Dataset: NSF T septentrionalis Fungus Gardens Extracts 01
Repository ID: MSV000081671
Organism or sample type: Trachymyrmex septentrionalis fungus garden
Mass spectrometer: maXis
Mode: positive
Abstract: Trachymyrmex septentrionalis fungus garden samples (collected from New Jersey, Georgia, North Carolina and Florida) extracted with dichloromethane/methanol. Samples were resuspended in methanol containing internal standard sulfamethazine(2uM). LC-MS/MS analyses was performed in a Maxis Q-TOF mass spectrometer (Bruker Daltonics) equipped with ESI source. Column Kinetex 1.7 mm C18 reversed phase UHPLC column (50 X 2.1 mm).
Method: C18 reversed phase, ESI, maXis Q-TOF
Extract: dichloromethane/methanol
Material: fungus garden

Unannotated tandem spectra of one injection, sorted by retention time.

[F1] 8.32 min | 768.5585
184.0755[1000], 195.1697[251], 259.2031[260], 271.1991[291], 273.1759[185], 279.2371[185], 288.2311[874], 289.2247[216], 295.2336[173], 300.2920[215], 313.2798[291], 341.1944[180], 442.3627[227], 559.5300[174], 570.4897[291], 571.4907[257], 588.4957[437], 687.6483[177], 749.4652[230], 765.5652[203], 766.5204[476], 766.6141[300]

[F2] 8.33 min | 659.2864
197.0256[28], 236.1444[39], 238.1362[23], 243.1283[24], 299.1349[26], 299.1859[24], 319.1039[25], 329.0611[30], 359.2132[24], 363.1149[23], 457.3593[24], 474.3821[30], 506.4260[23], 573.2399[23], 582.2351[24], 583.2571[25], 595.8469[26], 619.4409[38], 628.4755[42], 656.0275[32], 657.4182[136], 659.2857[1000]

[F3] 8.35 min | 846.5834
184.0729[1000], 185.0767[68], 655.9842[31], 659.4997[35], 786.4839[34], 807.9997[834], 808.4327[30], 809.0032[39], 842.5506[41], 842.6310[42], 843.5557[48], 844.5610[44], 846.5771[161]

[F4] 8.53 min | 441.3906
174.1329[260], 175.1195[171], 177.1592[391], 182.1053[176], 187.1453[172], 189.0913[145], 201.1672[162], 203.1386[215], 203.1825[182], 217.1933[196], 219.1733[1000], 220.1774[222], 227.1392[167], 229.1922[147], 231.2076[187], 237.1631[233], 285.1835[146], 285.2588[143], 315.2348[663], 367.3367[295], 424.3775[153], 425.3369[467]

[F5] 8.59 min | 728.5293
184.0755[643], 247.2033[190], 259.2084[243], 264.2307[321], 272.2580[285], 276.2306[1000], 277.2281[322], 278.2185[120], 294.2404[450], 295.2522[133], 336.2915[301], 348.2874[349], 349.2928[199], 364.3203[512], 530.4568[445], 531.4609[188], 532.4726[132], 548.4735[410], 549.4702[163], 571.4733[541], 589.4725[168], 693.4976[151]

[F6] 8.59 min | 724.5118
184.0721[1000], 184.1077[47], 185.0774[76], 259.2029[53], 272.2656[46], 276.2344[227], 277.2150[54], 294.2420[110], 348.2915[56], 364.3193[124], 429.0674[37], 467.3737[37], 530.4526[206], 548.4681[112], 691.4712[67], 692.4855[116], 693.4899[200], 694.4899[54], 721.4747[81], 721.5309[163], 722.4961[50], 722.5385[81]

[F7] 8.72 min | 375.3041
179.0920[119], 181.0983[216], 182.1056[86], 183.1155[104], 193.1015[129], 195.1131[147], 208.1195[103], 209.1308[520], 221.1293[384], 223.1463[256], 223.1737[90], 224.1595[118], 233.1319[100], 234.1393[441], 235.1500[560], 236.1521[226], 247.1478[86], 249.1639[927], 250.1689[1000], 251.1768[665], 252.1833[121], 375.3006[941]

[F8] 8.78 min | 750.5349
184.0739[172], 186.1141[191], 204.1226[197], 222.1320[114], 277.2143[136], 320.2672[100], 351.2507[107], 439.3187[169], 520.4326[118], 538.4510[410], 552.4702[260], 553.4738[99], 556.4540[689], 557.4625[231], 570.4714[1000], 571.4750[541], 572.4751[132], 613.4840[342], 747.4873[162], 747.5698[96], 748.4622[122], 748.4907[164]

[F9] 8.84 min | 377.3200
173.1306[100], 183.1128[100], 184.1209[104], 195.1209[84], 197.1288[172], 198.1337[141], 201.1666[145], 208.1657[112], 212.1465[82], 225.1756[85], 238.1702[104], 249.1571[86], 250.1657[147], 251.1831[181], 252.1835[97], 308.2480[104], 352.2663[97], 368.3547[86], 374.3121[93], 375.2561[169], 375.3163[296], 377.3167[1000]

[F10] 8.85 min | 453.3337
171.1272[118], 195.1301[113], 211.1118[100], 211.1328[113], 246.1551[89], 263.1563[97], 293.2282[118], 297.2598[87], 310.2656[100], 324.2869[161], 343.2645[118], 368.2631[91], 369.3518[93], 401.3454[257], 402.3462[128], 419.3533[94], 420.3515[144], 421.3442[93], 436.3253[165], 437.3418[152], 451.3551[149], 453.3328[1000]

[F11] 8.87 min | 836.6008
184.0736[1000], 185.0756[74], 228.1331[43], 269.1299[38], 429.3377[37], 467.3725[79], 493.3986[37], 603.5183[46], 650.4429[62], 692.8876[39], 754.5453[44], 772.5469[62], 777.4672[51], 804.5687[40], 807.9985[113], 833.4915[47], 833.5312[50], 833.5936[62], 834.5247[44], 834.5670[86], 834.6470[58], 836.5930[113]

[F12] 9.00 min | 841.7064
184.0753[227], 185.0735[43], 191.1812[33], 203.1921[37], 238.1094[36], 259.2033[32], 266.9986[33], 363.1701[35], 401.3401[653], 402.3469[152], 426.1995[36], 427.3626[38], 441.3722[1000], 442.3781[326], 443.3879[101], 519.3805[41], 568.1906[34], 573.4805[46], 787.6637[33], 837.6185[43], 838.5889[60], 839.5170[70]

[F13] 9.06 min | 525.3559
190.1250[49], 195.0708[45], 206.1233[47], 236.1496[47], 262.1055[70], 267.2204[50], 292.1330[56], 443.2871[196], 444.3007[118], 449.3379[1000], 450.3409[276], 451.3394[79], 461.3008[213], 462.3003[103], 467.3552[89], 479.3200[51], 493.3264[299], 494.3362[79], 508.3813[58], 523.3741[904], 523.5905[61], 525.3585[456]

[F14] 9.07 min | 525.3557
185.0956[106], 193.1424[96], 210.1103[107], 220.1308[97], 236.1233[138], 264.1226[125], 311.2937[354], 334.3063[94], 362.2887[98], 442.2890[99], 443.2943[300], 449.3437[1000], 450.3391[279], 461.3026[116], 493.3239[232], 494.3367[164], 505.3322[147], 508.3615[96], 522.2719[94], 522.3920[103], 523.3719[581], 525.3551[380]

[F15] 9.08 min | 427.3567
175.1142[252], 184.0764[188], 187.1472[193], 191.1800[279], 199.1412[156], 201.1668[201], 202.1596[139], 211.1496[183], 213.1599[157], 215.1804[188], 231.2132[149], 233.2219[141], 245.2225[185], 247.2103[197], 256.2313[160], 271.2001[147], 271.2269[245], 407.3724[158], 409.3448[170], 410.3391[244], 425.3306[172], 427.3554[1000]

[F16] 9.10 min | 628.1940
207.1382[94], 223.0656[313], 224.0611[81], 227.0148[76], 248.1272[151], 266.1406[216], 266.9993[165], 281.0496[161], 285.0087[353], 287.0143[81], 299.0609[481], 300.0633[109], 341.0182[121], 355.0696[1000], 356.0687[294], 357.0684[110], 359.0247[252], 371.1027[88], 463.3045[272], 464.3125[95], 625.4631[91], 626.4596[88]

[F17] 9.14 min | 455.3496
184.1233[36], 185.1251[55], 186.1387[30], 191.1769[35], 198.1457[28], 204.1771[27], 205.2033[35], 208.1208[32], 217.1646[31], 226.1376[29], 229.1912[47], 255.2102[81], 259.2403[60], 277.2114[31], 295.2400[33], 324.2758[36], 325.2891[35], 357.3109[44], 436.3354[29], 446.3487[29], 453.3328[46], 455.3478[1000]

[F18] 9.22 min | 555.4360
189.0902[46], 190.1229[316], 197.0828[93], 206.1202[66], 208.1341[373], 216.0995[58], 218.1174[88], 226.1477[48], 234.1102[203], 235.1244[46], 236.1276[806], 237.1270[88], 252.1226[188], 254.1393[1000], 255.1431[135], 302.1726[45], 303.1585[102], 386.2324[44], 446.2499[93], 498.3602[90], 538.4464[161], 540.4680[106]

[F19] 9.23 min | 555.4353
180.1363[107], 190.1217[385], 191.1242[109], 192.1350[78], 206.1153[83], 208.1324[354], 216.0979[60], 218.1154[131], 219.1222[70], 234.1140[215], 236.1280[822], 237.1291[230], 252.1233[230], 254.1377[1000], 255.1390[235], 303.1557[171], 386.2303[95], 443.2849[58], 446.2507[75], 498.3508[60], 538.4447[68], 540.4543[174]

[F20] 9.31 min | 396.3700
185.1303[259], 186.1380[208], 189.1650[337], 199.1503[730], 201.1612[288], 207.2125[203], 213.1666[1000], 214.1660[411], 215.1784[357], 227.1799[398], 228.1845[187], 241.1937[545], 255.2101[846], 269.2199[302], 290.2971[208], 297.2503[194], 299.2791[219], 329.3157[234], 358.3051[201], 379.3087[250], 394.3186[199], 396.3684[770]

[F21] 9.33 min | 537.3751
179.1401[46], 190.1203[63], 219.1513[50], 224.0579[42], 225.1093[240], 226.1089[94], 227.1295[46], 256.1336[45], 264.2666[43], 271.1722[61], 281.1330[144], 282.2776[83], 283.2793[45], 313.2711[134], 391.2370[52], 397.3493[46], 453.3525[92], 469.3418[48], 492.4389[48], 492.4753[43], 534.5085[45], 537.3765[1000]

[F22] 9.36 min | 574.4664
179.1056[193], 190.1050[174], 265.0756[184], 287.1814[161], 289.1283[163], 357.1650[188], 400.2531[314], 411.3625[195], 507.1234[190], 524.4278[761], 525.4287[243], 538.4371[192], 539.4246[195], 542.4359[440], 543.3613[255], 543.4385[225], 554.4341[232], 556.3986[184], 556.4477[254], 571.3601[236], 572.3928[1000], 572.4583[323]

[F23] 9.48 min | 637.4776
177.0557[445], 223.1445[539], 269.1490[714], 270.1515[228], 307.1984[194], 311.1596[498], 335.1977[261], 353.2098[559], 354.2137[204], 363.2621[444], 381.2725[1000], 382.2736[354], 423.2819[667], 424.2871[213], 441.2941[426], 442.2959[212], 465.3330[486], 525.3561[327], 553.4164[404], 554.4285[277], 577.4612[469], 637.4774[208]

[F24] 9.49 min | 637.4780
177.0509[266], 223.1437[1000], 251.1381[242], 269.1507[660], 311.1607[333], 311.2922[236], 335.1973[257], 335.2650[189], 353.2042[680], 363.2647[429], 381.2776[971], 382.2754[214], 423.2876[672], 424.2880[166], 441.2949[513], 465.3311[688], 493.4007[202], 553.4223[605], 554.4287[177], 577.4581[397], 635.4467[189], 637.4786[431]

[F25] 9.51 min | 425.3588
185.1016[23], 185.1312[37], 187.1100[31], 187.1498[22], 196.2041[23], 199.1641[18], 201.1589[20], 203.1061[19], 217.1243[20], 217.1678[30], 217.1897[25], 271.2261[33], 295.2409[25], 300.2551[21], 301.2898[22], 315.2768[22], 369.3147[23], 380.3224[21], 393.3581[24], 411.3677[27], 423.3297[24], 425.3592[1000]

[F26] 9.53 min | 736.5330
175.1375[16], 184.0738[27], 200.0945[17], 234.1198[18], 288.1557[16], 314.2693[16], 379.2145[17], 411.2653[18], 423.2675[17], 467.3674[23], 491.3425[25], 507.4055[16], 575.4996[16], 597.4839[32], 619.4661[27], 663.4985[30], 677.4720[34], 678.4706[18], 733.4758[15], 733.5106[17], 734.5198[20], 736.5319[1000]

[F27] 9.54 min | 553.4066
209.1150[67], 218.1406[46], 222.0817[41], 233.1817[54], 241.1399[318], 283.2079[44], 285.1891[41], 289.1923[41], 296.2529[46], 297.1677[98], 298.1707[46], 299.0569[50], 300.3175[46], 313.2703[102], 377.4529[41], 442.4686[47], 466.2891[41], 490.3901[46], 498.3126[41], 538.4375[43], 550.6382[46], 553.4050[1000]

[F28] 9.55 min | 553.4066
195.1351[24], 209.1135[142], 232.1667[25], 239.1082[26], 241.1379[111], 243.1571[22], 275.1904[36], 296.2993[22], 297.1656[129], 298.1672[36], 299.0571[33], 313.2692[65], 314.2779[21], 382.3458[23], 469.3789[35], 524.5247[24], 536.4927[26], 538.4596[30], 550.4396[22], 550.6169[50], 551.6269[80], 553.4059[1000]

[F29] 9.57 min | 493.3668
179.0390[18], 183.1148[21], 191.1062[23], 213.1620[18], 214.0761[20], 219.2082[14], 235.1256[17], 235.1655[20], 261.1397[14], 291.0577[16], 303.1976[16], 329.2807[19], 332.3113[14], 353.2244[20], 364.1689[14], 366.3208[14], 425.3444[17], 430.3889[15], 455.3568[15], 460.4178[14], 491.3413[30], 493.3638[1000]

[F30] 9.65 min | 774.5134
184.0733[429], 295.1187[28], 317.2573[24], 334.1646[94], 339.1440[22], 352.1806[45], 520.3295[20], 602.3746[34], 658.4274[31], 662.4119[33], 679.4633[25], 693.9928[52], 712.4707[55], 714.4902[197], 715.4907[81], 716.4867[20], 758.5756[68], 759.5749[41], 771.5308[34], 771.5900[28], 772.5046[84], 774.5121[1000]

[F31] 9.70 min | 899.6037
177.0536[121], 187.1512[64], 219.1740[190], 220.1758[67], 263.2326[56], 289.2138[67], 311.2885[55], 342.1647[65], 406.1910[241], 407.1898[80], 427.3443[60], 558.2100[72], 591.3779[69], 600.5060[57], 840.6568[67], 842.5779[91], 844.6298[67], 866.6013[59], 896.6532[75], 897.5216[77], 897.6076[95], 899.6055[1000]

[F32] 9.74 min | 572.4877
177.1177[183], 186.1156[273], 205.1287[253], 222.1326[268], 228.1038[208], 230.1191[351], 264.0850[321], 293.2179[221], 296.1090[524], 313.2773[206], 368.3826[329], 383.3287[211], 386.3150[165], 397.3493[241], 397.3797[166], 398.3325[409], 445.2609[175], 522.4495[334], 538.3795[235], 540.4595[288], 554.4757[1000], 556.4919[173]

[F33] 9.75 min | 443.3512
177.0531[1000], 179.0702[617], 183.1201[156], 187.1462[148], 191.1068[408], 192.1465[195], 198.1296[177], 199.1140[141], 201.1318[234], 205.1213[163], 215.1775[270], 219.1110[163], 255.1692[140], 329.2434[161], 350.1174[141], 369.3133[751], 370.3152[268], 381.3490[170], 383.3665[206], 405.3537[140], 410.3546[143], 441.4388[156]

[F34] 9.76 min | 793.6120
177.1631[121], 184.0706[144], 187.1463[114], 197.0817[1000], 203.1831[152], 217.1031[154], 309.2577[112], 335.1653[84], 344.2774[98], 354.2524[94], 355.2215[91], 393.3475[104], 417.1015[84], 517.2794[91], 595.4692[127], 617.5286[87], 658.4394[106], 659.4423[127], 790.5463[127], 791.4912[219], 791.5172[219], 791.6020[105]

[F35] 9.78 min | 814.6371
184.0729[789], 185.0748[65], 197.0805[101], 243.2104[37], 260.2361[94], 261.2209[125], 262.2230[37], 278.2487[100], 279.2309[34], 314.2680[57], 356.3495[65], 616.5724[51], 617.5632[40], 634.5776[1000], 635.5778[487], 636.5791[90], 652.5898[162], 653.5830[76], 780.5543[54], 810.5648[46], 811.5784[61], 812.5681[45]

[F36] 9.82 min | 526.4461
194.2037[175], 209.0806[194], 240.1666[182], 248.2428[140], 250.9403[149], 262.2197[131], 340.3574[144], 378.3781[294], 384.3768[164], 429.4050[133], 450.3729[153], 490.4218[369], 491.3399[171], 497.3571[134], 507.4170[205], 508.4360[1000], 509.4377[320], 511.4346[133], 523.3867[209], 524.3793[159], 524.4856[138], 526.4429[792]

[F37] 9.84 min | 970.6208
167.9984[313], 189.0529[232], 204.1811[80], 217.1972[137], 279.2384[93], 292.1999[77], 301.1129[84], 359.0307[80], 432.1973[145], 467.3712[88], 519.3657[103], 525.3922[89], 913.6039[98], 937.6453[93], 965.7224[361], 966.6362[78], 966.7281[1000], 967.5587[117], 967.6611[120], 967.7387[563], 968.6539[123], 968.7360[138]

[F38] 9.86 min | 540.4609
191.1770[87], 192.0989[81], 203.1910[142], 208.2174[81], 213.1227[78], 226.0881[95], 233.1938[82], 251.2053[135], 254.0464[134], 276.1599[87], 282.2807[156], 378.3768[80], 401.3010[171], 426.3869[80], 508.3900[86], 509.3169[107], 522.4456[1000], 523.4509[197], 526.3909[90], 538.4212[91], 538.5125[110], 540.4582[956]

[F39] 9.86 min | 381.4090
175.1456[440], 185.1018[804], 192.0883[408], 195.1185[467], 209.1864[418], 228.1527[494], 233.2285[391], 241.1541[973], 257.2209[397], 261.2625[549], 268.1861[668], 269.2050[522], 282.3194[386], 294.0210[397], 308.3260[380], 310.3587[543], 324.3546[978], 325.2354[386], 348.3568[641], 354.3672[457], 365.3820[413], 366.3710[1000]

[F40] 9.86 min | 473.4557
167.0745[618], 201.1343[430], 203.1018[564], 217.1624[479], 227.1418[521], 229.1594[442], 239.1108[600], 241.1913[436], 254.2397[491], 256.0377[442], 259.2187[539], 263.2231[455], 303.3027[430], 306.3355[539], 374.8228[758], 379.1736[588], 397.4232[539], 413.3451[424], 422.3743[539], 423.3403[509], 443.3282[1000], 458.3606[624]

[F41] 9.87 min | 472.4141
173.1344[299], 190.1345[249], 217.1437[288], 220.1378[274], 229.1685[285], 232.0998[274], 239.1795[306], 247.2368[366], 277.3163[334], 285.1793[295], 303.3014[260], 306.0067[256], 333.3158[370], 357.2733[285], 376.1347[278], 399.4030[274], 443.3385[416], 444.3206[349], 445.3421[306], 469.3873[438], 470.3522[342], 472.4080[1000]

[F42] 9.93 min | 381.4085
175.1438[117], 182.0990[124], 185.1301[84], 201.0405[78], 230.1128[68], 238.0850[77], 243.1718[79], 279.2544[104], 284.2945[67], 286.8510[87], 293.1711[87], 293.3014[82], 298.3095[1000], 299.3102[334], 300.3199[84], 318.3119[149], 324.2638[64], 345.2909[108], 349.3266[132], 352.3557[156], 365.2918[89], 379.1983[89]

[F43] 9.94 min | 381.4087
173.1345[78], 186.1913[72], 200.1987[56], 202.0471[65], 215.1844[45], 239.0903[62], 255.1742[40], 255.2055[45], 261.2464[51], 265.0202[57], 284.2919[36], 291.1922[63], 295.2961[44], 298.3113[1000], 299.3141[161], 301.2435[64], 313.0827[42], 318.3131[63], 319.3216[40], 327.2591[62], 330.3103[51], 348.3245[52]

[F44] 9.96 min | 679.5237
206.1137[45], 248.0857[46], 251.1432[53], 279.1325[281], 280.1319[44], 297.1552[61], 353.2010[47], 391.2590[1000], 392.2647[342], 409.2690[233], 438.3400[68], 453.2151[70], 465.3287[67], 521.3956[218], 522.3967[67], 561.4957[62], 565.3591[75], 567.4042[119], 595.4695[238], 596.4608[77], 676.5180[45], 677.4748[134]

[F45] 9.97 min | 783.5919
184.0729[1000], 213.1278[109], 217.1897[115], 219.1041[112], 225.0738[95], 233.0803[188], 245.1143[121], 259.2474[108], 305.1471[107], 311.1196[125], 323.1659[111], 337.2723[138], 399.1788[93], 424.2772[101], 491.3390[127], 510.3777[115], 547.4094[119], 607.4164[95], 705.5518[210], 727.5331[157], 781.4940[98], 781.5507[220]

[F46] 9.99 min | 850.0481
791.5776[35], 808.0005[1000], 809.0081[215], 810.0187[30], 845.5943[31], 846.6246[32], 847.5638[49], 847.6193[63]

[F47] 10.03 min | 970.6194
167.9937[1000], 168.9946[148], 169.9939[68], 177.1640[95], 189.0534[384], 190.0550[75], 201.1631[44], 203.1778[70], 205.1936[65], 393.1393[59], 404.2019[62], 423.3945[50], 430.0986[49], 432.2010[69], 578.2421[82], 615.5853[109], 616.5859[65], 966.7208[144], 967.5942[50], 967.7185[43], 968.6201[107], 968.6952[70]

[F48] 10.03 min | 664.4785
193.1281[90], 219.1708[97], 221.0605[87], 245.0956[85], 260.1266[93], 290.2132[125], 324.1372[127], 338.2457[88], 381.2039[85], 381.3367[96], 396.2275[90], 405.3500[92], 440.2373[185], 492.3299[145], 551.4975[89], 552.3524[774], 553.3516[305], 553.3970[88], 661.4816[194], 662.4446[92], 662.5410[121], 664.4795[1000]

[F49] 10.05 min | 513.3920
183.1146[67], 191.1360[47], 192.1313[43], 203.1802[55], 205.1133[58], 209.1485[52], 227.1604[67], 235.0950[395], 236.0953[134], 237.1543[69], 335.3258[43], 384.3443[86], 387.3562[66], 395.4250[45], 410.3775[70], 428.3926[87], 452.3913[43], 475.3422[54], 481.3629[993], 482.3621[147], 484.3792[99], 513.3911[1000]

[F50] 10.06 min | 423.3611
175.1485[246], 177.1654[255], 191.1390[231], 191.1770[423], 193.1632[215], 199.1459[264], 201.1651[287], 203.1796[373], 205.1564[331], 213.1633[180], 215.1760[370], 217.1952[466], 229.1942[338], 231.1779[408], 231.2094[255], 243.2128[253], 257.2339[176], 259.2048[176], 271.2400[259], 283.2387[208], 309.2562[219], 423.3574[1000]

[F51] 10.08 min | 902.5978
207.1066[29], 259.2014[24], 290.0423[23], 308.1161[28], 309.1383[42], 309.2740[182], 310.1392[51], 310.2849[40], 349.1284[27], 369.1599[26], 388.1789[55], 406.1775[49], 407.1907[47], 414.1408[35], 435.2214[29], 842.5827[94], 843.5793[81], 846.5543[23], 898.6456[28], 899.6023[64], 900.5828[60], 902.5981[1000]

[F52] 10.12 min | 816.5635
184.0728[157], 185.0736[34], 265.1068[111], 283.1168[167], 284.1193[60], 293.1677[49], 344.1458[58], 345.1507[34], 362.1587[43], 363.1661[42], 365.1263[34], 379.1743[43], 477.2984[44], 517.3660[37], 600.5125[61], 756.5417[137], 757.5428[53], 758.5355[36], 814.5353[238], 814.6282[35], 815.0375[95], 816.5580[1000]

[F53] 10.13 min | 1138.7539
563.2264[587], 564.2280[231], 619.2881[388], 620.2870[175], 675.3503[604], 676.3521[336], 729.2871[1000], 730.2955[439], 731.2919[135], 731.4143[854], 732.4183[295], 785.3518[667], 786.3573[398], 787.3638[137], 787.4817[207], 841.4140[438], 842.4177[248], 843.5425[175], 844.5517[126], 897.4791[189], 898.4820[139], 1138.7570[133]

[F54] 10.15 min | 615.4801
173.1867[92], 177.0881[1000], 178.0850[191], 191.1053[84], 193.1188[777], 194.1217[102], 195.0634[172], 210.1505[151], 223.0573[104], 224.0807[83], 237.1478[80], 241.0712[256], 265.1781[188], 309.2035[380], 337.2355[499], 377.3246[136], 378.3200[103], 433.3047[113], 469.3535[338], 470.3460[151], 497.3939[132], 613.6450[78]

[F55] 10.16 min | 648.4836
188.1068[118], 190.1224[232], 217.1177[162], 226.1241[194], 245.1163[192], 265.1746[114], 276.1613[238], 286.1451[1000], 287.1461[267], 304.1546[597], 322.1636[255], 332.2191[172], 360.2154[285], 378.2286[914], 379.2359[240], 380.2292[118], 406.2217[421], 434.2959[162], 462.2920[156], 490.3550[176], 645.4558[155], 648.4792[292]

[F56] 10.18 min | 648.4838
177.0871[125], 188.1091[225], 190.1224[240], 227.1078[114], 244.1269[92], 245.1153[226], 286.1423[1000], 287.1443[138], 304.1549[496], 305.1555[134], 322.1626[259], 323.1657[130], 337.1997[90], 350.1633[247], 360.2149[218], 378.2269[870], 379.2364[116], 406.2242[333], 434.2893[169], 462.2834[129], 490.3597[220], 648.4830[242]

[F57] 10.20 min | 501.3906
469.3650[1000], 470.3692[372], 471.3678[51], 501.3902[875]

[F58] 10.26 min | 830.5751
184.0690[29], 197.0780[155], 277.2172[32], 297.1366[30], 334.1643[186], 335.1619[54], 336.1736[46], 535.3226[26], 564.5073[27], 650.5728[140], 651.5816[67], 652.5710[28], 668.5742[28], 718.4490[28], 752.5778[29], 770.5525[70], 771.5428[30], 773.5135[31], 827.5576[35], 828.5594[175], 828.6353[27], 830.5746[1000]

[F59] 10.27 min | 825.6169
197.0840[153], 260.1647[78], 261.2148[60], 283.1111[71], 288.1594[89], 293.0973[51], 295.1113[61], 304.1612[80], 306.1700[185], 316.1526[90], 332.1475[206], 333.1541[81], 334.1625[1000], 335.1656[244], 350.1595[142], 352.1768[496], 353.1830[53], 464.2945[71], 765.5120[65], 768.5489[64], 806.6121[46], 823.5684[111]

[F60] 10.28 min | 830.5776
184.0711[26], 197.0793[104], 242.1334[27], 279.1289[23], 292.2241[22], 295.1184[59], 297.1346[43], 306.1848[24], 334.1647[82], 335.1682[41], 352.1784[53], 650.5699[228], 651.5777[107], 652.5816[47], 658.4171[39], 668.5710[49], 669.5905[29], 768.5317[30], 770.5562[141], 771.5602[63], 828.5599[135], 830.5751[1000]

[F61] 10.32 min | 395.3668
173.1330[139], 175.1058[125], 185.1293[219], 187.1507[233], 197.1406[99], 199.1503[299], 201.1644[88], 213.1647[504], 215.1450[103], 227.1762[107], 229.1896[147], 241.1965[107], 242.2003[92], 255.2034[237], 257.2639[108], 261.2556[207], 299.2705[147], 309.2531[107], 311.2682[149], 324.2791[320], 325.2829[214], 395.3710[1000]

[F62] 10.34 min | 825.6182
197.0819[56], 242.1536[40], 288.1606[221], 304.1518[39], 306.1687[240], 307.1728[65], 316.1534[98], 332.1510[94], 334.1638[1000], 335.1700[201], 350.1597[102], 352.1753[592], 353.1841[96], 370.1889[47], 464.2989[34], 770.5469[35]

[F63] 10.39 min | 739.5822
216.1373[30], 244.1349[129], 262.1426[115], 263.1490[32], 280.1528[80], 288.1219[48], 290.1396[163], 291.1415[46], 306.1344[71], 308.1493[1000], 309.1490[163], 326.1630[73], 599.5049[147], 600.5027[99], 737.4698[32]
